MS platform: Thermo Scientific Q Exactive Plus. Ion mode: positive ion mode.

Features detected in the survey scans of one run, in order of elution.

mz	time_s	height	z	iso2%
84.9113	44	3.5e6	-	-
213.0747	44	2.4e6	-	-
86.9087	44	1.5e6	-	-
229.1148	44	5.6e5	-	-
122.0710	45	3.7e6	-	-
169.0972	45	3.5e6	-	-
284.1368	45	1.3e6	-	-
260.1968	45	6.3e5	-	-
205.1546	46	4.1e6	-	-
354.1391	46	3.7e6	-	-
145.0971	46	2.7e6	-	-
99.5836	46	2.6e6	-	-
346.0896	46	2.6e6	-	-
303.1550	46	1.6e6	-	-
241.0309	46	8.7e5	-	-
314.1107	46	6.7e5	-	-
223.9721	46	3.6e6	-	-
383.2284	46	3.2e6	-	-
192.1229	46	2.6e6	-	-
191.0660	46	2.5e6	-	-
105.0678	46	2.2e6	-	-
223.1440	46	1.6e6	-	-
348.1287	46	1.5e6	-	-
286.2123	46	1.5e6	-	-
417.1863	46	1.3e6	-	-
185.5896	46	1.1e6	-	-
319.1499	46	9.1e5	-	-
248.0877	46	8.8e5	-	-
173.0556	46	8.5e5	-	-
181.1077	46	8.0e5	-	-
213.1232	47	4.2e6	-	-
204.0977	47	3.0e6	-	-
272.1239	47	2.9e6	-	-
143.0814	47	2.9e6	-	-
252.1441	47	2.9e6	-	-
177.1001	47	2.7e6	-	-
188.9114	47	2.7e6	-	-
114.0549	47	2.6e6	-	-
289.1504	47	2.4e6	-	-
207.0974	47	2.2e6	-	-
234.1083	47	2.2e6	-	-
301.1505	47	2.1e6	-	-
250.1284	47	2.1e6	-	-
310.1494	47	2.0e6	-	-
315.1548	47	1.9e6	-	-
299.1600	47	1.9e6	-	-
149.0576	47	1.9e6	-	-
243.1338	47	1.6e6	-	-
136.5895	47	1.6e6	-	-
183.1128	47	1.4e6	-	-
258.1086	47	1.4e6	-	-
303.2024	47	1.4e6	-	-
314.0747	47	1.3e6	-	-
300.0591	47	1.2e6	-	-
222.1334	47	1.1e6	-	-
101.0709	47	1.0e6	-	-
378.1755	47	9.1e5	-	-
368.1549	47	8.6e5	-	-
238.1285	47	7.6e5	-	-
260.1129	47	7.6e5	-	-
208.0814	47	7.6e5	-	-
208.1179	47	6.6e5	-	-
188.0664	47	5.4e5	-	-
203.0524	48	4.2e6	-	-
266.1232	48	4.1e6	-	-
88.0757	48	3.9e6	-	-
178.0709	48	3.7e6	-	-
85.0285	48	3.6e6	-	-
249.0370	48	3.2e6	-	-
462.1813	48	2.9e6	-	-
220.1179	48	2.7e6	-	-
145.0494	48	2.5e6	-	-
252.1076	48	2.3e6	-	-
432.1708	48	2.3e6	-	-
360.1498	48	2.3e6	-	-
180.0866	48	2.0e6	-	-
292.1391	48	2.0e6	-	-
325.1126	48	1.9e6	-	-
476.1605	48	1.9e6	-	-
224.1128	48	1.8e6	-	-
422.1767	48	1.6e6	-	-
271.1287	48	1.6e6	-	-
270.1180	48	1.5e6	-	-
448.1658	48	1.4e6	-	-
273.1080	48	1.3e6	-	-
261.1556	48	1.3e6	-	-
209.6184	48	1.3e6	-	-
273.0481	48	1.2e6	-	-
218.1387	48	1.2e6	-	-
163.0600	48	1.2e6	-	-
245.0768	48	1.1e6	-	-
349.1349	48	1.0e6	-	-
274.1283	48	1.0e6	-	-
194.1022	48	9.4e5	-	-
543.1313	48	9.2e5	-	-
326.1444	48	9.1e5	-	-
212.0763	48	8.8e5	-	-
470.1857	48	8.6e5	-	-
323.1445	48	6.8e5	-	-
342.1395	48	6.7e5	-	-
489.1916	48	5.8e5	-	-
305.1341	48	3.2e6	-	-
218.1134	48	2.9e6	-	-
97.0284	48	2.8e6	-	-
292.1136	48	2.7e6	-	-
280.1024	48	2.5e6	-	-
292.1026	48	2.2e6	-	-
319.1243	48	1.9e6	-	-
266.0869	48	1.8e6	-	-
220.0815	48	1.7e6	-	-
179.1102	48	1.5e6	-	-
234.0972	48	1.4e6	-	-
98.0600	48	1.3e6	-	-
370.1716	48	1.3e6	-	-
391.1822	48	1.2e6	-	-
418.1552	48	9.8e5	-	-
250.0919	48	9.7e5	-	-
156.0420	48	7.7e5	-	-
113.5867	48	7.5e5	-	-
453.2073	48	5.8e5	-	-
337.1602	49	4.1e6	-	-
146.1235	49	4.1e6	-	-
191.1025	49	3.0e6	-	-
198.0877	49	2.6e6	-	-
269.1130	49	2.6e6	-	-
171.0764	49	2.3e6	-	-
384.1497	49	2.0e6	-	-
190.0708	49	1.9e6	-	-
306.1548	49	1.2e6	-	-
259.0925	50	3.2e6	-	-
100.0756	50	3.2e6	-	-
168.0655	50	3.0e6	-	-
306.1294	50	2.8e6	-	-
140.0705	50	2.7e6	-	-
202.1074	50	2.2e6	-	-
126.0548	50	1.9e6	-	-
258.0972	50	1.6e6	-	-
96.0443	50	1.5e6	-	-
333.1400	50	1.3e6	-	-
153.1022	50	9.6e5	-	-
170.0812	50	4.1e6	-	-
256.1180	50	4.0e6	-	-
216.0980	50	4.0e6	-	-
274.1872	50	3.4e6	-	-
277.1395	50	3.3e6	-	-
242.1023	50	3.2e6	-	-
184.0605	50	3.0e6	-	-
201.1233	50	2.9e6	-	-
320.1451	50	2.8e6	-	-
273.1445	50	2.8e6	-	-
102.0913	50	2.7e6	-	-
159.1130	50	2.7e6	-	-
375.2236	50	2.7e6	-	-
262.1398	50	2.6e6	-	-
278.1238	50	2.5e6	-	-
302.1345	50	2.4e6	-	-
123.0916	50	2.4e6	-	-
95.0603	50	2.3e6	-	-
314.1234	50	2.2e6	-	-
307.1496	50	2.2e6	-	-
332.1339	50	2.1e6	-	-
150.0771	50	2.0e6	-	-
258.1450	50	2.0e6	-	-
384.1872	50	1.8e6	-	-
301.1030	50	1.7e6	-	-
241.1292	50	1.7e6	-	-
257.1496	50	1.7e6	-	-
275.1238	50	1.6e6	-	-
244.1183	50	1.6e6	-	-
157.0973	50	1.6e6	-	-
339.1760	50	1.5e6	-	-
287.1236	50	1.4e6	-	-
290.1232	50	1.3e6	-	-
318.1294	50	1.3e6	-	-
134.0269	50	1.3e6	-	-
197.1284	50	1.3e6	-	-
302.1243	50	1.3e6	-	-
152.0706	50	1.3e6	-	-
194.0481	50	1.3e6	-	-
241.1182	50	1.2e6	-	-
361.2078	50	1.2e6	-	-
312.1658	50	1.2e6	-	-
263.1602	50	1.1e6	-	-
234.1337	50	1.1e6	-	-
269.1495	50	1.1e6	-	-
142.0862	50	9.9e5	-	-
296.0978	50	9.1e5	-	-
238.0920	50	9.0e5	-	-
333.1653	50	8.6e5	-	-
213.1233	51	4.2e6	-	-
274.0920	51	4.1e6	-	-
172.0968	51	3.9e6	-	-
232.1292	51	3.8e6	-	-
174.1125	51	3.6e6	-	-
259.1289	51	3.5e6	-	-
290.1345	51	3.3e6	-	-
129.1022	51	3.2e6	-	-
348.1762	51	3.0e6	-	-
318.1658	51	2.9e6	-	-
290.1710	51	2.8e6	-	-
250.1286	51	2.7e6	-	-
212.1029	51	2.7e6	-	-
350.1710	51	2.7e6	1	-
142.1227	51	2.7e6	-	-
254.1022	51	2.6e6	-	-
198.0760	51	2.6e6	-	-
303.1661	51	2.6e6	-	-
215.1027	51	2.5e6	-	-
127.0390	51	2.5e6	-	-
227.1390	51	2.4e6	-	-
232.1181	51	2.4e6	-	-
239.1027	51	2.4e6	-	-
318.2023	51	2.4e6	-	-
315.1549	51	2.4e6	-	-
196.0964	51	2.3e6	-	-
334.1606	51	2.2e6	-	-
119.0834	51	2.2e6	-	-
280.1389	51	2.2e6	-	-
262.1287	51	2.2e6	-	-
209.1285	51	2.1e6	-	-
259.2017	51	1.7e6	-	-
257.1131	51	1.7e6	-	-
291.1551	51	1.7e6	-	-
274.1396	51	1.7e6	-	-
289.1394	51	1.7e6	-	-
346.1972	51	1.7e6	-	-
320.1812	51	1.6e6	-	-
199.1076	51	1.6e6	-	-
253.1184	51	1.6e6	-	-
228.0866	51	1.6e6	-	-
288.1917	51	1.6e6	-	-
200.1028	51	1.5e6	-	-
238.1072	51	1.5e6	-	-
152.1060	51	1.5e6	-	-
317.1820	51	1.4e6	-	-
268.1037	51	1.4e6	-	-
224.1281	51	1.4e6	-	-
330.1658	51	1.4e6	-	-
371.1455	51	1.3e6	-	-
326.1819	51	1.3e6	-	-
111.0440	51	1.3e6	-	-
211.1076	51	1.2e6	-	-
158.0923	51	1.2e6	-	-
185.0920	51	1.1e6	-	-
300.1552	51	1.1e6	-	-
311.1239	51	1.1e6	-	-
171.1129	51	1.1e6	-	-
185.0807	51	1.0e6	-	-
286.1283	51	1.0e6	-	-
344.1342	51	1.0e6	-	-
285.1444	51	9.8e5	-	-
324.1288	51	9.2e5	-	-
99.0440	51	8.3e5	-	-
98.9841	52	3.8e6	-	-
279.1339	54	3.6e6	-	-
175.0017	54	2.2e6	-	-
264.1442	54	1.8e6	-	-
242.0425	54	1.7e6	-	-
182.0448	54	1.5e6	-	-
353.1916	54	1.0e6	-	-
277.0684	54	8.1e5	-	-
279.1009	54	7.2e5	-	-
474.2183	54	5.9e5	-	-
115.0753	54	4.7e5	-	-
268.1404	55	2.2e6	-	-
282.1910	55	1.9e6	-	-
189.0523	55	1.9e6	-	-
296.1703	55	1.2e6	-	-
304.1866	55	9.5e5	-	-
87.0935	55	9.2e5	-	-
332.0739	55	8.9e5	-	-
214.0588	55	8.4e5	-	-
216.0867	55	7.8e5	-	-
219.0865	55	5.0e5	-	-
260.1606	56	3.0e6	-	-
151.0965	56	2.3e6	-	-
173.1285	56	2.0e6	-	-
203.0315	56	2.0e6	-	-
360.2128	56	8.5e5	-	-
168.1231	56	8.1e5	-	-
165.0758	56	5.3e5	-	-
363.0687	56	5.0e5	-	-
167.0564	56	4.6e5	-	-
271.0812	56	1.3e6	-	-
182.1022	56	6.0e5	-	-
247.0580	57	8.7e5	-	-
191.0914	57	6.4e5	-	-
233.0787	57	5.1e5	-	-
195.1228	58	2.2e6	-	-
101.0233	59	6.4e5	-	-
209.1021	59	5.0e5	-	-
182.0293	60	1.3e6	-	-
103.0543	60	8.8e5	-	-
110.0201	61	5.2e5	-	-
98.5121	62	2.8e6	-	-
113.9638	63	1.6e6	-	-
172.9772	67	8.6e5	-	-
128.9508	67	4.8e5	-	-
99.0805	73	4.9e5	-	-
182.9853	74	4.8e5	-	-
131.1180	75	2.3e6	1	-
141.9587	75	7.9e5	-	-
160.1329	75	4.1e6	-	-
121.0318	75	6.7e5	-	-
222.1126	75	5.3e5	-	-
230.1136	76	3.5e6	-	-
146.1176	76	3.5e6	-	-
162.0583	76	3.5e6	-	-
140.0342	76	3.4e6	-	-
246.1085	76	3.0e6	-	-
250.1285	76	2.9e6	-	-
206.1023	76	2.8e6	-	-
172.0968	76	2.8e6	-	-
155.0814	76	2.7e6	-	-
219.1341	76	2.7e6	-	-
244.1292	76	2.6e6	-	-
212.0917	76	2.6e6	-	-
272.1128	76	2.5e6	-	-
294.1182	76	2.5e6	-	-
128.0706	76	2.4e6	-	-
123.0552	76	2.4e6	-	-
231.1339	76	2.3e6	-	-
255.1339	76	2.3e6	-	-
218.1024	76	2.3e6	-	-
118.0818	76	2.3e6	-	-
174.1125	76	2.2e6	-	-
154.0975	76	2.2e6	-	-
190.1074	76	2.2e6	-	-
200.0917	76	2.2e6	-	-
219.0975	76	2.1e6	-	-
118.0827	76	2.1e6	-	-
118.0906	76	2.1e6	-	-
175.1077	76	1.9e6	-	-
259.1289	76	1.9e6	-	-
112.0393	76	1.8e6	-	-
168.0656	76	1.7e6	-	-
246.1814	76	1.6e6	-	-
112.0505	76	1.5e6	-	-
118.0896	76	1.5e6	-	-
176.0554	76	1.4e6	-	-
280.1390	76	1.4e6	-	-
226.0711	76	1.3e6	-	-
144.1019	76	1.3e6	-	-
244.0929	76	1.3e6	-	-
277.1393	76	1.3e6	-	-
236.1128	76	1.2e6	-	-
176.0917	76	1.2e6	-	-
106.0488	76	1.2e6	-	-
288.1078	76	1.2e6	-	-
317.2183	76	1.2e6	-	-
170.0812	76	1.2e6	-	-
198.0760	76	1.1e6	-	-
158.0812	76	1.1e6	-	-
356.1917	76	1.1e6	-	-
272.1716	76	1.1e6	-	-
160.0969	76	1.0e6	-	-
314.1233	76	9.9e5	-	-
233.1132	76	9.9e5	-	-
371.1012	76	9.7e5	-	-
201.1233	76	9.5e5	-	-
218.0661	76	9.5e5	-	-
239.1390	76	9.5e5	-	-
178.1075	76	9.3e5	-	-
292.1025	76	8.7e5	-	-
296.0987	76	8.5e5	-	-
214.1073	76	8.4e5	-	-
274.1872	76	8.3e5	-	-
214.0710	76	8.1e5	-	-
256.0817	76	8.0e5	-	-
290.1236	76	7.9e5	-	-
136.0618	76	7.7e5	-	-
118.0919	76	7.7e5	-	-
262.1287	76	7.6e5	-	-
307.1497	76	7.6e5	-	-
266.1243	76	7.5e5	-	-
110.0601	76	7.5e5	-	-
301.1028	76	7.2e5	-	-
172.0606	76	7.0e5	-	-
115.0502	76	6.7e5	-	-
301.1505	76	6.4e5	-	-
111.0441	76	6.4e5	-	-
276.1189	76	6.2e5	-	-
95.0604	76	6.2e5	-	-
234.0973	76	6.1e5	-	-
275.1239	76	5.9e5	-	-
241.1287	76	5.8e5	-	-
148.0967	76	5.7e5	-	-
260.1243	76	5.7e5	-	-
216.0980	76	5.6e5	-	-
218.0483	76	5.5e5	-	-
277.1031	76	5.5e5	-	-
238.0921	76	5.4e5	-	-
246.1338	76	5.2e5	-	-
255.0976	76	5.2e5	-	-
306.1190	76	5.2e5	-	-
158.0450	76	5.1e5	-	-
273.1080	76	5.0e5	-	-
308.1339	76	4.7e5	-	-
224.0917	77	3.5e6	-	-
203.1391	77	3.3e6	-	-
